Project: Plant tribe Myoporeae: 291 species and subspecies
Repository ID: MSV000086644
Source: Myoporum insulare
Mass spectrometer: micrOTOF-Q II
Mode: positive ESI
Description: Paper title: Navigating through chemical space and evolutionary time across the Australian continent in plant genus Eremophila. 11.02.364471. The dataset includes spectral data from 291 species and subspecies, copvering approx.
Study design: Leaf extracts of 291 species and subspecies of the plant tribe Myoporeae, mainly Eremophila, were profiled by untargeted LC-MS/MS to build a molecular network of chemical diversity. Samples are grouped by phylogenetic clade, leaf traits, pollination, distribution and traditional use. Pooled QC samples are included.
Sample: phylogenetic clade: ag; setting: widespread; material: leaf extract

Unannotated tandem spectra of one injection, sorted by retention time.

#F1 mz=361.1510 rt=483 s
[71.048, 156]; [83.011, 59]; [85.065, 64]; [173.062, 69]; [227.066, 49]; [227.105, 68]; [231.065, 210]; [231.136, 68]; [241.078, 98]; [243.067, 193]; [244.081, 60]; [245.079, 581]; [246.090, 100]; [254.093, 67]; [255.101, 535]; [256.110, 60]; [257.085, 211]; [258.087, 72]; [271.091, 317]; [272.082, 130]; [273.107, 264]; [278.098, 53]; [297.146, 85]; [307.135, 48]; [325.144, 157]; [326.140, 49]; [343.156, 1000]; [344.156, 350]

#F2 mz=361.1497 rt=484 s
[71.051, 78]; [83.012, 130]; [95.087, 124]; [99.079, 42]; [173.060, 43]; [227.065, 49]; [229.085, 59]; [231.061, 268]; [237.091, 103]; [243.067, 47]; [243.101, 78]; [244.078, 44]; [245.080, 668]; [246.081, 135]; [255.102, 512]; [257.084, 199]; [258.080, 59]; [259.108, 57]; [267.109, 47]; [271.102, 151]; [272.098, 46]; [273.109, 211]; [307.133, 56]; [325.138, 172]; [343.156, 1000]; [344.150, 207]

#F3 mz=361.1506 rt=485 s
[71.049, 156]; [83.013, 116]; [95.088, 118]; [99.083, 75]; [100.088, 44]; [227.106, 86]; [229.094, 51]; [231.068, 264]; [241.084, 64]; [242.093, 48]; [243.061, 94]; [243.110, 48]; [244.073, 124]; [245.082, 641]; [246.094, 100]; [254.093, 50]; [255.101, 621]; [256.110, 71]; [257.079, 174]; [271.100, 267]; [273.114, 268]; [274.103, 65]; [325.136, 110]; [326.145, 62]; [343.153, 1000]; [343.249, 54]; [344.153, 157]; [345.169, 42]

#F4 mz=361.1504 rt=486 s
[71.048, 211]; [83.012, 186]; [95.088, 144]; [111.109, 46]; [187.091, 57]; [227.069, 108]; [227.109, 78]; [228.120, 49]; [231.064, 236]; [231.139, 46]; [237.085, 125]; [241.094, 54]; [243.065, 70]; [244.072, 163]; [245.081, 645]; [246.094, 130]; [255.098, 392]; [256.107, 148]; [257.081, 217]; [258.079, 101]; [258.115, 49]; [271.096, 327]; [272.098, 91]; [273.115, 294]; [325.146, 76]; [343.157, 1000]; [343.327, 58]; [344.159, 128]

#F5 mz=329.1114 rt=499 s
[77.038, 48]; [85.031, 105]; [91.058, 60]; [93.069, 349]; [94.071, 49]; [95.084, 83]; [97.063, 56]; [103.041, 48]; [121.064, 729]; [122.068, 118]; [139.075, 60]; [149.060, 554]; [150.064, 48]; [151.091, 61]; [167.071, 1000]; [168.075, 107]

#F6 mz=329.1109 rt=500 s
[69.037, 145]; [77.037, 52]; [81.033, 96]; [81.074, 41]; [85.030, 155]; [91.054, 53]; [93.070, 431]; [95.083, 44]; [99.049, 43]; [107.046, 40]; [111.079, 47]; [121.065, 741]; [122.068, 91]; [127.041, 41]; [149.060, 609]; [150.061, 84]; [167.071, 1000]; [168.072, 160]

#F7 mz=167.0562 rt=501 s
[53.038, 43]; [77.039, 895]; [78.044, 85]; [79.054, 161]; [81.032, 130]; [91.055, 1000]; [92.057, 111]; [93.032, 45]; [93.070, 501]; [94.074, 59]; [95.014, 44]; [95.049, 143]; [103.055, 80]; [105.045, 87]; [107.048, 43]; [121.066, 141]

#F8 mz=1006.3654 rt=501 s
[149.057, 46]; [167.070, 622]; [168.077, 60]; [297.108, 57]; [329.122, 1000]; [330.130, 140]; [495.230, 66]; [512.208, 85]

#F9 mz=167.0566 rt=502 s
[53.041, 62]; [65.039, 81]; [67.054, 55]; [77.038, 1000]; [78.042, 113]; [79.055, 109]; [81.035, 133]; [81.068, 52]; [91.055, 904]; [92.060, 59]; [93.069, 582]; [94.071, 50]; [95.049, 185]; [97.065, 47]; [103.056, 66]; [105.045, 121]; [107.048, 44]; [121.065, 157]; [131.050, 49]; [149.058, 51]

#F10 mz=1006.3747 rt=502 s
[149.061, 48]; [167.070, 716]; [168.072, 65]; [297.111, 99]; [329.124, 1000]; [330.129, 131]; [512.213, 129]

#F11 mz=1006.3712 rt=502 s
[149.062, 79]; [167.072, 472]; [168.071, 100]; [297.111, 56]; [329.122, 1000]; [330.129, 163]; [495.190, 95]; [512.199, 110]; [513.220, 49]

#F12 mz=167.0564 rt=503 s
[65.036, 48]; [67.052, 66]; [77.039, 1000]; [78.043, 48]; [79.052, 94]; [81.033, 154]; [91.055, 799]; [92.058, 77]; [93.032, 45]; [93.070, 574]; [94.078, 45]; [95.048, 188]; [103.054, 115]; [105.048, 126]; [121.066, 196]; [149.057, 50]

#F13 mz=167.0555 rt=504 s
[65.042, 98]; [77.039, 999]; [78.043, 103]; [79.055, 85]; [81.034, 145]; [81.071, 53]; [91.054, 1000]; [93.070, 801]; [95.051, 63]; [105.043, 141]; [121.064, 102]

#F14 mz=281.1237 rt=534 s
[67.055, 145]; [79.063, 41]; [83.049, 1000]; [84.055, 53]; [95.050, 260]; [123.045, 711]; [137.059, 100]; [165.057, 232]; [183.064, 608]; [184.070, 47]

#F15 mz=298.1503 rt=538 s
[67.050, 51]; [83.049, 532]; [95.052, 70]; [123.044, 556]; [124.044, 100]; [125.020, 65]; [137.062, 93]; [141.055, 41]; [163.095, 41]; [165.054, 217]; [183.067, 1000]; [184.066, 93]; [185.068, 50]

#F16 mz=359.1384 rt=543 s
[83.049, 41]; [95.086, 42]; [244.066, 109]; [244.102, 52]; [245.043, 518]; [246.044, 48]; [246.119, 55]; [249.155, 43]; [259.061, 1000]; [260.063, 139]; [295.133, 46]; [307.187, 46]; [323.123, 146]; [343.130, 60]

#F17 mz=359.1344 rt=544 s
[231.062, 98]; [245.045, 487]; [246.050, 115]; [259.060, 1000]; [259.154, 55]; [260.061, 150]; [295.135, 64]; [323.136, 58]

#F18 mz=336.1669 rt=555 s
[83.050, 470]; [190.123, 142]; [192.102, 1000]; [193.102, 134]; [220.094, 83]; [236.126, 49]; [238.108, 605]; [239.110, 174]; [275.050, 46]

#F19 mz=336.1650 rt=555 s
[75.886, 53]; [81.071, 83]; [83.049, 407]; [150.089, 56]; [174.088, 63]; [190.121, 159]; [192.101, 1000]; [193.102, 152]; [196.115, 51]; [202.090, 54]; [220.097, 169]; [238.106, 552]; [239.113, 98]

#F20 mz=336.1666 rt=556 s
[65.038, 74]; [83.049, 760]; [119.084, 57]; [150.088, 50]; [150.127, 48]; [174.093, 90]; [180.063, 69]; [190.119, 301]; [192.102, 1000]; [193.112, 130]; [196.093, 103]; [197.092, 56]; [202.090, 54]; [220.096, 150]; [221.129, 52]; [238.109, 742]; [239.112, 176]; [333.063, 60]

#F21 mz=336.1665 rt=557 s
[83.050, 481]; [145.099, 62]; [174.091, 127]; [190.123, 166]; [192.101, 1000]; [193.107, 138]; [196.109, 134]; [216.106, 54]; [220.094, 119]; [238.106, 644]; [239.119, 144]

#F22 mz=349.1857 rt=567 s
[91.054, 51]; [99.077, 69]; [187.107, 58]; [189.093, 58]; [189.133, 52]; [215.109, 64]; [227.107, 63]; [229.119, 60]; [231.153, 54]; [232.105, 54]; [233.121, 61]; [234.109, 64]; [243.082, 69]; [245.115, 1000]; [246.122, 156]; [247.113, 56]; [304.195, 67]; [313.178, 54]; [314.202, 49]; [331.189, 178]; [332.189, 64]; [332.288, 51]

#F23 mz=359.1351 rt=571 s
[81.071, 422]; [83.012, 228]; [93.072, 111]; [111.080, 102]; [227.070, 194]; [231.064, 1000]; [232.068, 146]; [239.116, 94]; [243.064, 181]; [244.075, 270]; [245.047, 219]; [245.083, 239]; [255.060, 123]; [257.084, 148]; [259.060, 304]; [260.068, 467]; [261.065, 165]; [263.114, 97]; [271.093, 532]; [273.080, 97]; [274.079, 89]; [283.105, 144]; [285.070, 193]; [295.131, 300]; [295.193, 124]; [305.117, 154]; [323.128, 410]; [341.140, 237]

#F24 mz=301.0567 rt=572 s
[109.106, 65]; [117.035, 66]; [119.045, 41]; [137.060, 51]; [137.089, 69]; [145.028, 142]; [149.057, 44]; [153.018, 1000]; [153.100, 56]; [154.018, 77]; [177.055, 825]; [179.027, 48]; [179.063, 52]; [286.048, 273]; [287.054, 58]

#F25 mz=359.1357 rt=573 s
[71.050, 144]; [81.070, 656]; [83.013, 258]; [93.070, 352]; [227.068, 190]; [231.066, 1000]; [232.072, 213]; [243.064, 135]; [244.074, 156]; [245.050, 243]; [245.076, 328]; [246.090, 108]; [255.067, 96]; [257.085, 125]; [259.059, 176]; [260.067, 532]; [265.079, 104]; [271.096, 382]; [273.071, 244]; [283.107, 99]; [285.072, 217]; [295.132, 184]; [296.134, 105]; [305.117, 136]; [323.128, 567]; [324.127, 116]; [341.137, 470]; [342.138, 124]

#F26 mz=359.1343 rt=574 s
[81.071, 319]; [83.013, 311]; [93.071, 281]; [187.076, 117]; [227.074, 226]; [231.069, 1000]; [232.072, 276]; [241.087, 82]; [244.075, 134]; [245.050, 245]; [255.072, 98]; [257.080, 169]; [257.120, 121]; [259.063, 155]; [260.068, 380]; [261.069, 83]; [262.155, 86]; [271.097, 561]; [273.077, 153]; [285.075, 154]; [295.135, 261]; [305.119, 208]; [306.120, 88]; [308.109, 95]; [323.127, 510]; [324.133, 132]; [341.142, 234]; [342.129, 80]

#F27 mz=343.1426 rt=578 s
[67.051, 114]; [93.070, 42]; [95.085, 1000]; [96.088, 107]; [227.067, 82]; [231.067, 776]; [232.067, 95]; [243.068, 154]; [244.068, 116]; [265.121, 46]; [279.139, 76]; [283.089, 40]; [292.105, 42]; [307.147, 51]; [325.144, 111]

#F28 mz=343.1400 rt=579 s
[67.054, 88]; [95.086, 960]; [96.090, 78]; [227.071, 83]; [230.054, 54]; [231.066, 1000]; [232.069, 122]; [243.065, 48]; [279.137, 52]; [307.133, 42]; [325.144, 61]; [327.161, 47]

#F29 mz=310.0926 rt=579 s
[103.055, 130]; [131.050, 1000]; [132.051, 108]; [162.053, 63]; [180.071, 51]

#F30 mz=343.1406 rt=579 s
[67.053, 88]; [95.086, 1000]; [96.090, 65]; [231.063, 1000]; [232.071, 137]; [307.135, 60]; [325.146, 94]

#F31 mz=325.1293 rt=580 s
[67.053, 196]; [91.053, 60]; [95.086, 1000]; [215.067, 76]; [227.068, 91]; [227.110, 76]; [230.056, 55]; [231.065, 919]; [232.070, 225]; [244.072, 73]; [259.062, 62]; [279.142, 62]

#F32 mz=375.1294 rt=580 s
[111.085, 43]; [231.063, 136]; [243.060, 62]; [244.073, 78]; [245.047, 394]; [245.146, 54]; [246.058, 64]; [256.069, 71]; [259.059, 1000]; [259.153, 67]; [260.071, 142]; [261.089, 44]; [295.130, 62]; [309.213, 43]; [323.127, 86]; [325.106, 43]

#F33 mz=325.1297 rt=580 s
[67.056, 57]; [93.072, 53]; [95.086, 899]; [96.092, 77]; [227.062, 61]; [231.066, 1000]; [232.068, 102]; [241.085, 55]; [243.077, 48]; [256.061, 76]; [283.148, 40]; [307.133, 68]

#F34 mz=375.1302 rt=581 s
[75.044, 44]; [83.028, 43]; [231.065, 134]; [245.045, 391]; [246.051, 69]; [247.047, 40]; [257.082, 49]; [259.060, 1000]; [260.064, 172]; [261.069, 75]; [271.059, 43]; [323.130, 184]; [324.127, 51]

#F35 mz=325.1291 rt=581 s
[67.053, 134]; [81.077, 52]; [93.070, 88]; [95.085, 900]; [96.088, 112]; [175.073, 53]; [227.087, 57]; [231.065, 1000]; [232.066, 188]; [232.107, 75]; [241.082, 52]; [244.066, 112]; [255.090, 61]; [265.085, 41]; [279.136, 77]; [307.130, 76]

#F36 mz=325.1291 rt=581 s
[67.054, 157]; [81.092, 47]; [93.070, 55]; [95.085, 1000]; [96.090, 68]; [231.065, 796]; [232.069, 165]; [232.113, 41]; [241.084, 47]; [243.068, 57]; [244.068, 46]; [257.088, 41]; [279.140, 93]; [297.181, 51]; [307.141, 59]

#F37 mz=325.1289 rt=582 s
[67.054, 45]; [95.085, 1000]; [96.090, 58]; [107.107, 54]; [227.067, 46]; [230.050, 47]; [231.066, 848]; [232.069, 123]; [243.078, 75]; [249.085, 51]; [255.077, 48]; [264.169, 51]; [265.083, 52]; [281.160, 59]; [285.089, 47]; [297.165, 65]

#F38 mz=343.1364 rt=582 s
[67.054, 103]; [95.086, 944]; [96.090, 69]; [227.072, 45]; [230.055, 47]; [231.066, 1000]; [232.067, 132]; [243.069, 44]; [265.122, 43]; [307.132, 53]; [325.140, 69]

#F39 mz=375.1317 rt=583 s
[97.022, 49]; [231.064, 105]; [243.060, 44]; [244.075, 58]; [245.046, 323]; [259.062, 1000]; [260.063, 135]; [261.054, 42]; [272.100, 41]; [283.102, 43]; [295.126, 53]; [323.124, 148]; [325.116, 51]; [331.126, 42]

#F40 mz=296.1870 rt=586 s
[212.107, 1000]; [213.111, 120]; [226.116, 81]; [227.129, 329]; [228.129, 120]

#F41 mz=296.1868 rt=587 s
[198.089, 45]; [199.100, 41]; [212.108, 1000]; [213.110, 121]; [226.124, 51]; [227.133, 387]; [228.141, 137]; [240.141, 44]

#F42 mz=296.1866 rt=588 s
[197.083, 45]; [198.093, 57]; [199.097, 52]; [212.107, 1000]; [213.111, 205]; [226.123, 114]; [227.131, 612]; [228.134, 130]

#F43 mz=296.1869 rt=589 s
[199.099, 64]; [212.107, 1000]; [213.114, 116]; [226.124, 90]; [227.132, 610]; [228.136, 130]

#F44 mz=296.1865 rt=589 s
[199.100, 51]; [212.107, 1000]; [213.111, 134]; [226.123, 75]; [227.131, 632]; [228.135, 99]

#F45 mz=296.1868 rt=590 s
[199.099, 77]; [212.107, 1000]; [213.110, 146]; [226.122, 95]; [227.131, 657]; [228.136, 102]

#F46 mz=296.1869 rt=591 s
[199.100, 65]; [212.108, 1000]; [213.110, 142]; [226.123, 87]; [227.131, 704]; [228.136, 94]

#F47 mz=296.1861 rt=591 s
[199.100, 68]; [212.107, 1000]; [213.110, 145]; [226.122, 93]; [227.130, 619]; [228.135, 126]

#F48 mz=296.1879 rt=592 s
[197.083, 46]; [199.101, 54]; [212.108, 1000]; [213.109, 156]; [226.124, 67]; [227.131, 662]; [228.135, 111]

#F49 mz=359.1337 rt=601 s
[71.048, 98]; [83.013, 63]; [187.064, 47]; [227.070, 101]; [231.063, 106]; [235.067, 54]; [243.066, 96]; [244.071, 97]; [245.046, 131]; [245.080, 91]; [253.082, 156]; [254.090, 69]; [255.067, 1000]; [256.067, 118]; [257.082, 100]; [267.121, 46]; [269.084, 179]; [271.097, 221]; [272.096, 106]; [295.128, 87]; [297.105, 48]; [299.126, 99]; [313.136, 132]; [323.125, 366]; [323.275, 49]; [324.127, 118]; [341.138, 731]; [342.142, 198]

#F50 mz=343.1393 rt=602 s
[95.087, 180]; [215.068, 58]; [231.067, 357]; [232.073, 66]; [241.085, 74]; [243.067, 411]; [244.070, 1000]; [245.078, 235]; [257.077, 78]; [265.118, 64]; [279.132, 46]; [285.135, 56]; [325.143, 256]; [326.144, 149]

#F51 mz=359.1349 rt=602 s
[71.050, 146]; [81.070, 80]; [83.013, 57]; [230.047, 50]; [231.065, 147]; [232.067, 43]; [241.080, 56]; [243.064, 66]; [244.071, 74]; [245.078, 93]; [246.077, 60]; [253.080, 109]; [254.091, 44]; [255.067, 1000]; [256.065, 208]; [257.084, 139]; [259.057, 56]; [269.080, 229]; [271.096, 202]; [272.110, 61]; [295.130, 137]; [296.141, 43]; [299.122, 83]; [323.129, 352]; [341.138, 588]; [341.258, 61]; [342.143, 163]; [343.142, 49]
